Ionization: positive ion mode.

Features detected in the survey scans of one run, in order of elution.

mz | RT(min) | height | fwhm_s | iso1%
204.965 | 9.83 | 6.1e0 | 3 | -
109.024 | 9.83 | 4.1e0 | 4 | -
154.995 | 9.83 | 1.9e1 | 13 | -
101.067 | 9.83 | 5.4e0 | 8 | -
159.967 | 9.84 | 1.2e1 | 6 | -
143.958 | 9.85 | 1.5e1 | 10 | -
119.956 | 9.85 | 2.0e0 | 6 | -
114.018 | 9.86 | 4.1e0 | 4 | -
138.975 | 9.87 | 5.1e0 | 4 | -
100.019 | 9.87 | 5.1e0 | 7 | -
149.027 | 9.88 | 3.0e0 | 2 | -
101.509 | 9.89 | 5.4e0 | 4 | -
176.967 | 9.89 | 5.1e0 | 3 | -
100.964 | 9.89 | 3.0e0 | 7 | -
415.204 | 9.90 | 1.1e1 | 2 | -
142.993 | 9.90 | 9.9e0 | 3 | -
102.032 | 9.92 | 6.1e0 | 7 | -
153.011 | 9.93 | 5.1e0 | 5 | -
169.982 | 9.94 | 1.9e1 | 12 | -
101.515 | 9.94 | 5.1e0 | 5 | -
116.956 | 9.94 | 3.0e0 | 4 | -
260.887 | 9.95 | 5.1e0 | 8 | -
102.510 | 9.95 | 4.1e0 | 9 | -
101.970 | 9.95 | 2.0e0 | 6 | -
112.517 | 9.97 | 1.2e1 | 15 | -
100.013 | 9.98 | 1.0e1 | 8 | -
145.926 | 9.98 | 9.1e0 | 2 | -
143.043 | 9.98 | 5.1e0 | 4 | -
137.982 | 9.98 | 5.1e0 | 4 | -
241.893 | 9.99 | 1.9e1 | 6 | -
117.960 | 9.99 | 7.1e0 | 4 | -
242.885 | 9.99 | 4.1e0 | 3 | -
139.022 | 10.00 | 7.1e0 | 5 | -
243.883 | 10.00 | 6.1e0 | 5 | -
126.974 | 10.00 | 4.5e0 | 5 | -
114.972 | 10.01 | 1.1e1 | 10 | -
184.989 | 10.02 | 2.1e1 | 5 | -
171.995 | 10.02 | 1.2e1 | 5 | -
114.967 | 10.02 | 7.1e0 | 7 | -
146.990 | 10.02 | 4.1e0 | 6 | -
101.504 | 10.02 | 3.0e0 | 4 | -
166.968 | 10.03 | 3.0e0 | 4 | -
139.990 | 10.04 | 2.3e1 | 18 | -
113.020 | 10.04 | 1.0e1 | 6 | -
256.913 | 10.04 | 5.1e0 | 6 | -
149.026 | 10.04 | 2.0e0 | 5 | -
137.985 | 10.05 | 6.1e0 | 5 | -
145.968 | 10.05 | 8.1e0 | 8 | -
360.306 | 10.05 | 6.1e0 | 5 | -
115.968 | 10.07 | 2.1e1 | 22 | -
158.001 | 10.07 | 1.2e1 | 3 | -
157.088 | 10.07 | 2.0e0 | 5 | -
135.120 | 10.08 | 6.1e0 | 3 | -
143.961 | 10.11 | 1.7e1 | 4 | -
153.982 | 10.11 | 8.1e0 | 7 | -
113.021 | 10.12 | 1.2e1 | 5 | -
110.519 | 10.13 | 6.1e0 | 12 | -
102.012 | 10.13 | 5.4e0 | 5 | -
176.964 | 10.13 | 4.1e0 | 5 | -
138.963 | 10.13 | 3.0e0 | 3 | -
346.298 | 10.15 | 1.8e1 | 3 | -
158.005 | 10.15 | 1.3e1 | 5 | -
159.972 | 10.15 | 1.3e1 | 3 | -
282.918 | 10.15 | 3.0e0 | 3 | -
126.957 | 10.16 | 6.1e0 | 6 | -
114.013 | 10.16 | 4.4e0 | 6 | -
102.088 | 10.16 | 6.1e0 | 4 | -
135.120 | 10.16 | 5.4e0 | 3 | -
241.889 | 10.17 | 2.7e1 | 6 | -
172.000 | 10.17 | 1.0e1 | 4 | -
732.291 | 10.17 | 3.0e0 | 4 | -
253.227 | 10.17 | 3.0e0 | 3 | -
156.001 | 10.17 | 3.0e0 | 6 | -
117.963 | 10.18 | 1.0e1 | 6 | -
102.508 | 10.18 | 3.0e0 | 6 | -
187.956 | 10.20 | 4.1e0 | 4 | -
149.143 | 10.20 | 2.0e0 | 5 | -
353.276 | 10.22 | 2.2e1 | 5 | -
169.980 | 10.22 | 1.9e1 | 5 | -
101.010 | 10.22 | 4.1e0 | 6 | -
143.965 | 10.22 | 2.3e1 | 4 | -
139.992 | 10.23 | 2.8e1 | 17 | -
184.988 | 10.23 | 1.8e1 | 4 | -
243.878 | 10.23 | 1.3e1 | 3 | -
100.009 | 10.23 | 8.1e0 | 4 | -
185.999 | 10.23 | 4.1e0 | 4 | -
660.379 | 10.24 | 5.4e0 | 3 | -
153.127 | 10.24 | 3.0e0 | 4 | -
699.379 | 10.26 | 1.0e1 | 5 | -
114.969 | 10.26 | 8.1e0 | 5 | -
125.977 | 10.26 | 6.1e0 | 4 | -
139.024 | 10.27 | 5.1e0 | 3 | -
429.190 | 10.27 | 4.1e0 | 4 | -
145.934 | 10.27 | 1.4e1 | 4 | -
153.983 | 10.27 | 8.1e0 | 4 | -
191.184 | 10.27 | 6.1e0 | 5 | -
154.987 | 10.28 | 2.4e1 | 6 | -
142.991 | 10.28 | 8.9e0 | 4 | -
699.358 | 10.31 | 6.1e0 | 5 | -
520.278 | 10.32 | 1.5e1 | 3 | -
